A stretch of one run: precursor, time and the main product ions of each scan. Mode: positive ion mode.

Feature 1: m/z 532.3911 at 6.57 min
strong (>30%): 532.387
medium (5-30%): 140.994 154.950 196.015 197.150 206.936 209.188 228.038 262.908 262.932 372.046 383.230 394.064 439.187 450.705 470.040 476.243 482.999

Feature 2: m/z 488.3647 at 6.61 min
strong (>30%): 488.359
medium (5-30%): 97.994 225.040 272.857 327.988 329.906 355.938 376.894 378.310 383.241 383.988 393.108 413.958 426.747 436.757 446.021 450.981 486.306

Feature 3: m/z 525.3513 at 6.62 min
strong (>30%): 525.358
medium (5-30%): 88.041 89.063 98.988 155.008 214.052 341.308 342.308 354.303 404.004 419.287 428.967 486.240 509.384
weak (<5%): 156.048 326.722 353.305 361.195

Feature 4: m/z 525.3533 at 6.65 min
strong (>30%): 341.303 525.352
medium (5-30%): 88.038 99.118 106.045 184.075 186.124 260.052 323.166 342.315 421.253 451.546 457.718 465.230 506.367 508.303 522.854 523.362

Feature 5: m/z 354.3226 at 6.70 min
strong (>30%): 94.037 117.067 163.152 164.088 195.212 254.863 263.242 271.091 293.168 331.281 331.305 348.104
medium (5-30%): 228.065 297.105 313.287 337.274

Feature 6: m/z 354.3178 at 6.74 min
strong (>30%): 77.007 95.018 97.099 107.079 135.971 153.089 184.054 184.075 196.982 215.119 218.857 218.928 223.180 243.175 297.896 313.283 314.233 331.308

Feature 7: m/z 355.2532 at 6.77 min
strong (>30%): 167.098 189.110 207.101 229.907 245.226 263.147 274.037 274.907 289.007 289.117 313.289 331.304 338.337 349.317 353.163

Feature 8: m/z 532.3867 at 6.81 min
strong (>30%): 99.079 101.073 117.092 124.901 140.066 160.145 219.031 295.208 313.008 320.883 334.370 341.165 341.207 408.488 439.194 451.715 484.885 508.029

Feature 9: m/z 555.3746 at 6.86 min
strong (>30%): 449.302 555.369
medium (5-30%): 81.032 175.130 184.913 196.983 239.130 244.161 257.934 264.272 279.185 390.274 411.215 459.449 483.477 496.979 543.887 553.865

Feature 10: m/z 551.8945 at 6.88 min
strong (>30%): 175.118 215.157 226.908 257.106 264.988 278.036 280.897 337.204 345.986 369.346 370.335 466.332 476.289 505.003 508.478 549.289
medium (5-30%): 88.039 289.126

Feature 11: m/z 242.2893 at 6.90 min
strong (>30%): 95.087 218.957

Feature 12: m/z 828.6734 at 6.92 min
strong (>30%): 184.073
medium (5-30%): 123.023 148.158 292.105 374.660 417.812 500.947 519.242 566.548 667.505 668.652 693.484 715.968 759.785 763.029 767.496 788.315 826.647

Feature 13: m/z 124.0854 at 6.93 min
strong (>30%): 124.086
weak (<5%): 84.959

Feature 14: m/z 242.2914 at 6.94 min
strong (>30%): 99.116 107.966 158.961 226.219

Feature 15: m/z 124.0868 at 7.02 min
strong (>30%): 124.087
medium (5-30%): 115.967

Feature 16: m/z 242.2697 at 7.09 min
strong (>30%): 84.090 85.099 120.051 169.986

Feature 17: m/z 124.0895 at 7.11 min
strong (>30%): 124.088
medium (5-30%): 92.948 115.963

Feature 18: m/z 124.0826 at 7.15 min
strong (>30%): 84.046 84.961 102.956

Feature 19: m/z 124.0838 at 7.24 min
strong (>30%): 124.087
medium (5-30%): 115.962

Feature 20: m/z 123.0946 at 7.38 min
strong (>30%): 123.092
medium (5-30%): 112.445 119.924

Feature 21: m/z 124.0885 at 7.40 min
strong (>30%): 124.087
medium (5-30%): 116.970

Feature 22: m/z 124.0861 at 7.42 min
strong (>30%): 124.086
medium (5-30%): 118.016

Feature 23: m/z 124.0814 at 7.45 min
strong (>30%): 102.958 108.072

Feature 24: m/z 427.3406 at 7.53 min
strong (>30%): 427.341
medium (5-30%): 90.978 128.955 168.034 204.185 211.937 226.955 255.897 319.306 320.782 326.812 345.156 346.198 385.183 409.400 411.279 425.329 425.749

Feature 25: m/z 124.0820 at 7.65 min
strong (>30%): 97.066

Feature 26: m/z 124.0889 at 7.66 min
strong (>30%): 124.087
weak (<5%): 83.061 84.050 116.957 116.975

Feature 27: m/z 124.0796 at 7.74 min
strong (>30%): 83.061

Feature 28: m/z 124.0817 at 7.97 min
strong (>30%): 83.059 84.950

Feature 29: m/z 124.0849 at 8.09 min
strong (>30%): 124.087
weak (<5%): 83.058 107.061

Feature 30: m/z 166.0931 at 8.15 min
strong (>30%): 124.086
medium (5-30%): 83.053 121.076 123.047 125.083

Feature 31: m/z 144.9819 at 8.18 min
strong (>30%): 121.965
medium (5-30%): 103.956 118.965 131.964 135.970 144.981

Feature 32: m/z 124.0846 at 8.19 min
strong (>30%): 124.087
weak (<5%): 83.059 84.039 107.056 115.942 115.964

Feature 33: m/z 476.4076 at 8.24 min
strong (>30%): 476.401
medium (5-30%): 80.941 81.070 128.943 139.093 170.033 175.012 239.127 262.051 263.830 272.971 334.010 337.099 378.279 380.763 436.087 443.164 472.717

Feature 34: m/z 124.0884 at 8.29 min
strong (>30%): 124.086
weak (<5%): 80.047 84.044 107.058 111.044 115.966

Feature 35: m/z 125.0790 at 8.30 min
strong (>30%): 83.060 116.973 125.077

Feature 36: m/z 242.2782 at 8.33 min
strong (>30%): 85.106 86.108 90.979 99.118 128.140 170.942 182.094 182.903 184.886 207.010 215.943 223.206

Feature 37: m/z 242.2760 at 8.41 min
strong (>30%): 85.102 100.121 162.909 184.888 237.055

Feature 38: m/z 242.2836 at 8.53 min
strong (>30%): 242.282
medium (5-30%): 85.100 171.094 184.895 199.105 215.134 224.129 231.905
weak (<5%): 163.111

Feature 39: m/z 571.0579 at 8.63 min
strong (>30%): 568.571 571.054
medium (5-30%): 82.945 83.060 107.968 140.065 175.101 200.953 204.091 257.940 273.195 282.279 284.816 300.282 342.759 394.812 524.940 525.867

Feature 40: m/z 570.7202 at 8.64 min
strong (>30%): 568.570 570.720
medium (5-30%): 200.948 282.278 284.223 284.294 300.289 360.781 400.742 567.150
weak (<5%): 80.949 123.119 124.921 252.876 256.172 336.903 346.794 505.021

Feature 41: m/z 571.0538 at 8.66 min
strong (>30%): 571.054
medium (5-30%): 215.145 226.956 240.853 282.284 300.283 317.832 336.931 400.730 446.721 527.011 564.383 568.268 568.568 569.214
weak (<5%): 180.134 206.875 500.305

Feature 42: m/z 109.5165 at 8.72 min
strong (>30%): 88.007 97.009 106.015
medium (5-30%): 107.015

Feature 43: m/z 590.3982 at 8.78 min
strong (>30%): 587.553 588.553 590.403
medium (5-30%): 80.945 81.031 85.102 90.978 117.091 184.891 190.898 197.081 226.946 252.872 273.203 309.738 352.798 522.079 567.742

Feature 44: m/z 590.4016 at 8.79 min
strong (>30%): 587.549 588.555 590.403
medium (5-30%): 186.123 216.925 264.271 298.829 311.307 587.470
weak (<5%): 158.963 184.885 186.994 242.835 248.158 284.814 326.002 558.584 586.927

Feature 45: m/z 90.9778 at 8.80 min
strong (>30%): 75.278 88.002 88.504 89.000

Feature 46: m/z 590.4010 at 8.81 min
strong (>30%): 587.550 588.547 590.403
medium (5-30%): 80.950 175.132 184.858 346.784 352.802
weak (<5%): 187.132 190.900 310.313 342.793 352.899 524.819 544.912 584.978 588.461 588.490

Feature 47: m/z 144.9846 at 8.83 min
strong (>30%): 121.966
medium (5-30%): 123.967 131.961 144.982
weak (<5%): 85.027 118.958 120.968 122.964 135.967

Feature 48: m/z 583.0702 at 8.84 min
strong (>30%): 80.948 99.080 156.100 184.891 186.124 210.912 215.147 244.148 248.864 249.889 254.883 280.255 300.299 431.527 496.837 535.524 579.670 581.529

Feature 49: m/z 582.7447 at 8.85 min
strong (>30%): 80.947 81.033 115.074 117.092 186.122 190.899 202.075 215.146 231.236 247.825 248.859 285.860 310.303 426.723 438.786 474.761 554.795 579.660

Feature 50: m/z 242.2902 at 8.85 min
strong (>30%): 99.074 107.967 173.083 175.046 182.898 184.892 195.014 203.005 203.124 213.114 216.129

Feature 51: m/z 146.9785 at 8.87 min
strong (>30%): 123.964
medium (5-30%): 133.958 146.978
weak (<5%): 87.100 104.038 105.954 132.964

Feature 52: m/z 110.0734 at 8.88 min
strong (>30%): 97.009 106.015 110.071
medium (5-30%): 88.006 99.014 107.013
weak (<5%): 76.047 82.059

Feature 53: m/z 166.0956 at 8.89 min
strong (>30%): 124.088 166.099
medium (5-30%): 84.043 115.961 148.046
weak (<5%): 125.088 126.080 148.089

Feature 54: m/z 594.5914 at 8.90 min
strong (>30%): 264.270 576.564
medium (5-30%): 184.888 210.913 216.920 233.125 236.236 252.272 264.228 283.164 284.808 310.300 312.322 338.852 342.398 527.471 591.085 591.338

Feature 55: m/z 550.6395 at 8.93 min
strong (>30%): 80.948 298.345 446.708 548.395
medium (5-30%): 158.965 216.927 297.338 299.350 308.979 313.299 326.376 369.843 387.086 438.765 480.885 484.696 511.992 533.491

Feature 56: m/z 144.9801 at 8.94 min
strong (>30%): 121.966 144.982
medium (5-30%): 123.963 131.961
weak (<5%): 85.042 112.974 117.960 119.968 122.960

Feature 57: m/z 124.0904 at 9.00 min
strong (>30%): 124.087
weak (<5%): 83.060 107.060 115.960 116.971

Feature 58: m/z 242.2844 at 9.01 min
strong (>30%): 242.282
medium (5-30%): 85.101 184.893
weak (<5%): 107.966 113.129 172.924 175.958 188.116 205.094 233.895

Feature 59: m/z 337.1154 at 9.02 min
strong (>30%): 120.083 169.035 169.109 204.087 208.109 222.083 255.814 268.997 289.124 316.102

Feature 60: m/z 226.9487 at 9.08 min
strong (>30%): 90.977 158.965
medium (5-30%): 117.981 118.984 119.960 143.958 161.971 184.045
weak (<5%): 161.071

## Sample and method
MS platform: impact
Method: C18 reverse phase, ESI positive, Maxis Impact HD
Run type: blank
Study: Malawi Legume Study
